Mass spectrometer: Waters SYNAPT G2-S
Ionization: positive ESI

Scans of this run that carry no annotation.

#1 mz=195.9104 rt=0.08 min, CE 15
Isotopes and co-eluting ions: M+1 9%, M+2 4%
111.9578 / 874
133.9135 / 999
138.9511 / 375
152.0836 / 687
154.9021 / 312
154.9985 / 520
181.1015 / 395

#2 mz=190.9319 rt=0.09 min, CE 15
100.9286 / 398
107.0502 / 144
132.9029 / 999
134.8943 / 478
134.9410 / 116
151.9113 / 101
165.0734 / 181

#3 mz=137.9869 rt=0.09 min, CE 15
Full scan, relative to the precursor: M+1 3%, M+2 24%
104.7365 / 999

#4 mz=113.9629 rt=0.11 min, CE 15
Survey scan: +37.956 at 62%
102.2371 / 872
105.9417 / 341
110.7884 / 999

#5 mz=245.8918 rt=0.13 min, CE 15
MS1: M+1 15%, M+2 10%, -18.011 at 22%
128.8719 / 102
130.9094 / 290
132.9025 / 478
133.9121 / 172
144.9271 / 63
147.9107 / 403
148.9935 / 94
149.9069 / 999
150.9133 / 629
165.9190 / 165
166.9312 / 251
167.9131 / 439
167.9178 / 382
167.9323 / 125
168.9285 / 126
168.9331 / 81
173.9210 / 82
174.0238 / 82
182.9353 / 74
183.9334 / 78
183.9477 / 63
185.9270 / 133
188.0286 / 172
190.9297 / 133
196.8684 / 110
199.1936 / 196
206.9173 / 78
208.9465 / 106

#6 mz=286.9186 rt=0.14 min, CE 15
122.9517 / 46
132.9025 / 48
134.9005 / 53
156.8560 / 62
164.9176 / 83
168.9226 / 44
169.8641 / 62
174.9030 / 46
189.8669 / 44
191.8562 / 46
192.8654 / 85
192.8717 / 163
192.9141 / 69
194.8657 / 58
207.8709 / 51
207.9450 / 51
208.8775 / 64
209.8718 / 999
210.8713 / 143
211.8642 / 101
212.8456 / 62
213.8523 / 83
217.8788 / 101
227.8854 / 283
228.8761 / 67
228.8828 / 69
228.8892 / 49
229.8751 / 46
230.8775 / 51
236.8500 / 48
245.8951 / 69
250.9006 / 44

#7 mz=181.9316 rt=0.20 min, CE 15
110.0129 / 999
128.0268 / 454
141.3989 / 575
176.2547 / 666

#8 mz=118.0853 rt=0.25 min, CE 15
102.5355 / 999
102.8877 / 660
108.2752 / 999
110.4631 / 599

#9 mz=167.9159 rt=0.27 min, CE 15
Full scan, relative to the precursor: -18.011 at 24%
112.9567 / 999
113.9625 / 634
152.0598 / 288
152.9603 / 634
156.0415 / 269

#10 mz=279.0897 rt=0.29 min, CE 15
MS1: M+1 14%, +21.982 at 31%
111.0367 / 78
112.8685 / 82
113.8664 / 161
120.9057 / 87
132.9049 / 140
133.9100 / 77
136.9028 / 81
140.9761 / 116
141.0638 / 103
149.9044 / 91
152.9114 / 116
152.9216 / 74
156.8875 / 74
158.0916 / 83
167.0870 / 116
167.9155 / 169
170.8705 / 91
170.9163 / 153
171.8517 / 87
172.8590 / 153
174.0536 / 95
177.0991 / 87
183.0343 / 397
183.0972 / 87
192.8686 / 223
201.0441 / 999
202.0515 / 99
209.8695 / 145
213.9187 / 107
221.8609 / 91
227.8851 / 91
234.9030 / 107
248.2997 / 112
250.1458 / 211
273.3302 / 256
279.0918 / 392

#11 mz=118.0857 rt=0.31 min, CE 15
106.0467 / 999
106.1034 / 823
109.2891 / 617
109.8007 / 735
111.4520 / 793
113.7711 / 467
118.0879 / 588

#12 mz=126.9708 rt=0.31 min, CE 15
106.6776 / 999

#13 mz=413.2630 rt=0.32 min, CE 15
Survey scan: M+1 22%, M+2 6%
218.9932 / 250
240.1102 / 458
248.8270 / 458
249.8317 / 268
249.8376 / 744
254.8060 / 403
257.9105 / 292
265.7994 / 403
269.1456 / 320
282.8105 / 264
292.8500 / 264
294.8550 / 667
295.8239 / 278
301.1351 / 320
305.6651 / 347
306.0334 / 472
308.7909 / 264
309.8073 / 306
310.7765 / 570
311.8316 / 861
314.9871 / 542
322.1804 / 458
325.8049 / 611
330.8246 / 417
339.8281 / 625
357.7500 / 267
357.7625 / 347
357.7999 / 306
359.4219 / 361
363.3023 / 292
366.6835 / 264
368.7531 / 431
370.1551 / 445
389.1912 / 458
396.7880 / 333
413.2628 / 999

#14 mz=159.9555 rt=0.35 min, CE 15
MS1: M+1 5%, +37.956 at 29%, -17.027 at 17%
101.9280 / 707
103.0053 / 512
133.1014 / 999
156.0390 / 659

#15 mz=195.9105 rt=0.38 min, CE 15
111.1412 / 702
117.9347 / 216
120.9542 / 257
121.1582 / 203
123.0419 / 661
136.9377 / 324
138.0200 / 230
138.0615 / 203
151.9191 / 297
152.0796 / 797
155.0842 / 607
155.9786 / 216
162.9343 / 225
169.9709 / 283
173.0056 / 607
173.7924 / 257
176.8239 / 999
180.0907 / 310
190.7910 / 243

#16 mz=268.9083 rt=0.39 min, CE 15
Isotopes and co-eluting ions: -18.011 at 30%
116.9104 / 197
132.9035 / 999
133.9251 / 267
135.8704 / 225
140.8717 / 225
148.9212 / 492
149.9087 / 211
149.9230 / 225
160.8829 / 211
165.9199 / 239
166.9301 / 520
167.9141 / 605
168.9312 / 281
170.9220 / 563
173.9096 / 408
180.9199 / 746
187.8974 / 929
191.0063 / 422
192.8687 / 571
192.8739 / 166
202.7611 / 535
208.8889 / 224
210.8778 / 509
210.8835 / 356
212.8710 / 211
216.9351 / 605
218.8574 / 464
226.1886 / 281
228.8892 / 310
229.8616 / 281
246.8966 / 366
252.0902 / 197
256.8300 / 225

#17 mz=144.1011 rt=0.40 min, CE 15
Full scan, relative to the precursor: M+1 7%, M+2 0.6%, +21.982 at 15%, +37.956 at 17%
144.1015 / 999

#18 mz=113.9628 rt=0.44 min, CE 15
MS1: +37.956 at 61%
100.8166 / 999
108.7139 / 624
109.8301 / 592

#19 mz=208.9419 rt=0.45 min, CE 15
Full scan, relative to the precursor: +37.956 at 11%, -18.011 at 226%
102.9780 / 107
114.9579 / 63
132.9025 / 999
133.0926 / 87
133.9024 / 70
134.9002 / 100
138.9614 / 50
149.9035 / 471
150.9165 / 230
151.9100 / 117
155.9264 / 50
156.0700 / 87
167.9169 / 311
198.7678 / 281
206.8009 / 53

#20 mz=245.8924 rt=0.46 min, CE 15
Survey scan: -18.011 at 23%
130.9094 / 98
130.9702 / 194
132.9026 / 999
132.9471 / 129
134.8926 / 94
134.9946 / 112
146.0574 / 129
147.1158 / 123
147.9073 / 235
149.0189 / 100
149.9045 / 991
150.9111 / 329
151.9166 / 153
160.9645 / 118
167.8693 / 118
167.9154 / 758
168.9196 / 209
168.9254 / 241
172.9221 / 123
180.9188 / 212
185.9258 / 229
185.9412 / 112
185.9895 / 170
188.8904 / 82
190.9303 / 423
190.9368 / 106
198.9223 / 55
198.9287 / 257

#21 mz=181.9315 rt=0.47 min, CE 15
107.5437 / 789
113.9602 / 999
136.0751 / 999

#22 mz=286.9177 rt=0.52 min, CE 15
128.8708 / 45
132.9225 / 56
138.0319 / 66
149.8610 / 54
155.8872 / 40
157.9103 / 47
161.9384 / 86
162.9482 / 49
185.8733 / 51
188.8589 / 44
200.8499 / 45
203.8689 / 47
209.8702 / 999
210.8299 / 40
210.8741 / 107
211.8723 / 113
212.8677 / 40
212.8912 / 51
218.8725 / 56
227.8789 / 199
227.8937 / 51
229.8737 / 75
230.8774 / 87
238.9432 / 44
240.8627 / 42
250.8958 / 149
251.9047 / 51
254.1516 / 58
256.8586 / 61

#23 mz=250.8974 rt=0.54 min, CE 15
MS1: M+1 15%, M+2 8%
100.0041 / 149
108.9626 / 133
111.9578 / 120
112.9204 / 224
114.9549 / 149
120.9053 / 128
123.9074 / 273
126.9567 / 232
138.9536 / 166
140.9174 / 999
141.9087 / 182
142.9515 / 128
145.9437 / 149
149.9076 / 232
157.8800 / 120
158.9247 / 560
164.9774 / 112
167.9123 / 170
169.9233 / 111
170.9247 / 220
170.9453 / 215
172.9398 / 128
174.8791 / 145
177.9099 / 124
178.9296 / 108
188.9287 / 141
188.9574 / 120
190.9098 / 116
190.9324 / 253
194.2063 / 120
199.9498 / 137
200.9244 / 116
211.0584 / 141
213.0092 / 116
214.9141 / 162
244.8895 / 145

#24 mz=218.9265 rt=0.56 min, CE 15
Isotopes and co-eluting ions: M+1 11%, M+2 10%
100.1322 / 104
100.9762 / 464
108.9627 / 999
109.9595 / 93
109.9653 / 430
110.9572 / 244
112.9567 / 195
118.9193 / 191
120.9058 / 119
122.9424 / 94
126.9723 / 319
128.9686 / 95
135.0283 / 104
136.9290 / 96
138.9724 / 203
139.9715 / 167
140.9199 / 141
140.9341 / 116
140.9687 / 343
141.9163 / 84
143.0742 / 143
154.9654 / 267
156.0402 / 116
156.9532 / 131
157.9643 / 147
159.0273 / 147
180.9640 / 211
182.9618 / 717
183.9544 / 103
183.9622 / 290
184.9543 / 153
184.9597 / 190
185.9299 / 211
200.9706 / 490
202.1896 / 135
202.9648 / 84

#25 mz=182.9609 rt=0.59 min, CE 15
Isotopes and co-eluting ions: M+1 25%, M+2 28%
100.9830 / 444
101.0823 / 416
103.0216 / 208
108.9614 / 833
109.9618 / 663
112.9221 / 999
114.9530 / 805
118.0517 / 500
118.9909 / 347
126.9734 / 736
127.9747 / 264
138.9589 / 208
138.9669 / 208
142.9311 / 402
142.9441 / 222
142.9515 / 916

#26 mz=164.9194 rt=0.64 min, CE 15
100.8833 / 436
101.0131 / 410
101.9235 / 269
102.1376 / 909
103.8521 / 282
105.8847 / 640
105.9871 / 282
106.1003 / 333
107.9179 / 254
110.9230 / 487
111.8927 / 243
111.9161 / 512
112.0185 / 960
114.0596 / 615
114.9093 / 410
114.9537 / 717
117.8930 / 384
118.9208 / 243
123.9417 / 717
132.9526 / 333
133.9373 / 858
134.9796 / 999
136.8645 / 346
136.9256 / 269
140.1359 / 487
143.1706 / 743
145.0391 / 243
146.1590 / 231
146.8773 / 294
149.0063 / 704
149.0384 / 436
151.1469 / 602
153.0016 / 243
156.8872 / 243
157.0465 / 525
164.9212 / 258

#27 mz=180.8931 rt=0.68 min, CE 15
122.0577 / 555
136.0888 / 999
138.0534 / 500

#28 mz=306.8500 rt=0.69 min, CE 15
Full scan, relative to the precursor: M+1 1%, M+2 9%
110.0684 / 348
118.9206 / 101
136.0475 / 587
136.9867 / 123
140.9211 / 122
148.9630 / 188
151.0061 / 138
152.9028 / 188
164.9274 / 688
174.0144 / 159
174.1674 / 116
177.1325 / 355
180.9035 / 152
186.9110 / 999
192.8063 / 101
193.2375 / 101
229.0944 / 297
234.0832 / 181
243.0722 / 116
249.9920 / 290
251.2222 / 138
272.0929 / 261

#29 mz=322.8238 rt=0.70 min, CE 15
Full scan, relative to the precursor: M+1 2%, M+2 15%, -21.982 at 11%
101.0269 / 428
106.9462 / 246
121.0090 / 636
127.0391 / 999
136.0501 / 208
138.0008 / 182
145.0271 / 208
148.0560 / 402
154.0453 / 362
164.9259 / 856
179.0176 / 182
186.9092 / 195
204.8841 / 260
207.0802 / 389
210.0722 / 234
232.9617 / 532
253.1155 / 221
288.8165 / 234

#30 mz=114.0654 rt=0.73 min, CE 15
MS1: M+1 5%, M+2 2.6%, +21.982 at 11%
104.1374 / 358
104.7227 / 359
109.1056 / 359
109.5438 / 531
114.0667 / 999

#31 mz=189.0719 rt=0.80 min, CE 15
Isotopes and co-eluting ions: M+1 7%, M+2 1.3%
103.0523 / 67
106.0641 / 569
107.0742 / 102
108.0439 / 243
110.0596 / 444
114.0516 / 45
117.0577 / 317
118.0632 / 176
119.0600 / 71
120.0452 / 187
121.0776 / 57
126.0541 / 55
130.0637 / 69
130.0856 / 96
131.0574 / 45
132.0448 / 84
133.0738 / 190
134.0587 / 999
135.0916 / 53
136.0376 / 202
136.0756 / 158
144.0412 / 63
144.0785 / 43
144.1109 / 165
147.0920 / 121
149.0706 / 575
151.0653 / 82
156.1035 / 72
160.0441 / 41
162.0928 / 51
163.0460 / 187
163.0540 / 43
165.0698 / 45
172.0067 / 133
172.0663 / 53
175.1220 / 59

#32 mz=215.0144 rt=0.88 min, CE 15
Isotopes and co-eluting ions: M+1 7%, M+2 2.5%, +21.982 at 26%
110.9760 / 186
113.0358 / 97
118.9188 / 709
120.0804 / 151
123.0556 / 120
125.0276 / 111
134.0930 / 62
136.9310 / 261
139.0001 / 999
140.0056 / 137
144.9659 / 92
166.9668 / 102
170.0800 / 173
171.0774 / 66
173.0401 / 93
175.0168 / 84
182.1155 / 66
183.0477 / 84
184.0721 / 74
198.0181 / 84
199.0836 / 213

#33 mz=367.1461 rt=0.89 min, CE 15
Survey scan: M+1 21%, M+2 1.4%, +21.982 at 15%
118.0647 / 346
129.0687 / 305
130.0638 / 356
132.0806 / 202
136.9331 / 104
142.0634 / 190
144.0801 / 725
146.0582 / 250
154.0644 / 377
156.0797 / 999
157.0831 / 321
158.0955 / 251
160.0749 / 129
166.0648 / 156
167.0703 / 170
168.0794 / 585
170.0587 / 639
175.0855 / 355
182.0592 / 597
183.0670 / 305
183.0915 / 130
184.0749 / 778
185.0769 / 120
188.0697 / 210
193.0961 / 291
198.0527 / 119
198.0903 / 150
202.0839 / 264
210.0536 / 105
212.0689 / 226
229.0945 / 144
230.0804 / 478
230.0991 / 110
254.0770 / 102
314.1032 / 106
332.1136 / 199

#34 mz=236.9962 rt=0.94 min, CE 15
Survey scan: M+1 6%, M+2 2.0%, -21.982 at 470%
105.9945 / 768
108.9603 / 292
110.0594 / 599
110.0710 / 722
111.0431 / 584
111.9440 / 474
114.0647 / 415
116.1072 / 473
118.9194 / 323
130.8971 / 292
132.9024 / 999
136.8968 / 353
136.9246 / 352
136.9309 / 601
144.0800 / 323
146.0565 / 323
151.0626 / 430
151.0778 / 369
151.9659 / 307
152.9001 / 430
154.0497 / 569
154.9028 / 569
164.0886 / 321
174.0192 / 553
174.0514 / 738
180.0615 / 645
191.0831 / 630
195.9830 / 307
196.0934 / 765
196.1006 / 532
198.1065 / 292
204.1039 / 615
204.9751 / 338
205.0973 / 338
218.9318 / 476
224.0587 / 292

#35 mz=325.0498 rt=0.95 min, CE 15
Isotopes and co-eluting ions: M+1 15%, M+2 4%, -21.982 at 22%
120.0428 / 114
122.0596 / 83
122.9732 / 80
131.9537 / 114
133.9460 / 127
136.9310 / 101
137.0766 / 97
143.0033 / 90
144.0034 / 174
145.9670 / 87
146.0576 / 94
146.0957 / 181
149.0693 / 134
150.9144 / 84
151.0545 / 164
152.0705 / 999
165.9557 / 77
173.0286 / 94
174.8763 / 158
177.0396 / 121
177.1023 / 171
178.0731 / 77
178.9985 / 111
179.9713 / 127
192.0065 / 77
192.0390 / 107
196.9755 / 101
198.9000 / 90
205.7875 / 117
208.0908 / 80
227.0645 / 87
236.0869 / 90
271.9948 / 77
281.1514 / 87
288.8738 / 194
288.9040 / 171

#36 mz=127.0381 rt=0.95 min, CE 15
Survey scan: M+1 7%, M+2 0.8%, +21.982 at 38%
114.0491 / 441
115.0523 / 999
127.0367 / 617

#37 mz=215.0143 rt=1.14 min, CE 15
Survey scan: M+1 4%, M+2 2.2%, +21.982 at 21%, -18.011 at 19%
103.0519 / 175
107.0713 / 111
115.0522 / 244
118.0629 / 243
118.9209 / 674
119.0475 / 333
119.1124 / 145
120.0559 / 229
121.9899 / 111
127.0842 / 207
129.1003 / 155
130.0331 / 141
132.0797 / 178
134.0961 / 141
136.0173 / 111
136.0737 / 999
136.8934 / 192
136.9311 / 466
138.8874 / 407
144.0794 / 370
148.0612 / 141
153.0246 / 503
154.9037 / 229
154.9423 / 148
156.0674 / 222
157.0755 / 237
167.1208 / 141
167.9154 / 170
169.1317 / 148
172.1298 / 155
173.8655 / 192
174.0911 / 155
174.1140 / 170
184.0750 / 185
192.8776 / 163
213.0664 / 170

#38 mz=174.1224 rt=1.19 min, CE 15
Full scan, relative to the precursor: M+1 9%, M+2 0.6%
102.9975 / 123
104.0727 / 238
106.0395 / 246
106.0625 / 223
118.9184 / 331
118.9241 / 270
118.9814 / 146
119.0704 / 115
125.0524 / 136
130.0637 / 338
132.0797 / 200
134.0575 / 123
135.8837 / 169
136.9309 / 261
149.0859 / 146
154.0946 / 115
158.8471 / 192
174.1218 / 999

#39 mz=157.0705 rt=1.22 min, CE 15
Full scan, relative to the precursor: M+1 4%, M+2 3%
104.0646 / 999
108.0792 / 561
108.9934 / 333
120.0101 / 357
123.1001 / 733
133.0473 / 809
142.0484 / 904
142.0858 / 469
143.0619 / 619
157.0710 / 523

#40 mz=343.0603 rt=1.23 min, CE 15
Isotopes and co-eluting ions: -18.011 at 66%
110.0340 / 421
111.0298 / 657
118.9183 / 657
122.0594 / 868
132.9008 / 486
139.0045 / 486
139.1114 / 697
146.0615 / 500
148.0485 / 828
148.0714 / 592
150.0896 / 867
166.0867 / 500
167.0314 / 999
171.8891 / 421
180.9789 / 408
183.8882 / 710
189.9379 / 365
192.9809 / 500
193.9657 / 513
194.0230 / 486
195.9888 / 473
203.9710 / 408
205.0173 / 447
209.0376 / 394
222.0177 / 565
227.8777 / 408
231.8594 / 579
236.8771 / 657
237.0267 / 907
237.9813 / 486
247.0065 / 434
248.0106 / 500
265.0224 / 473
266.0206 / 447
301.9447 / 394
303.3327 / 381
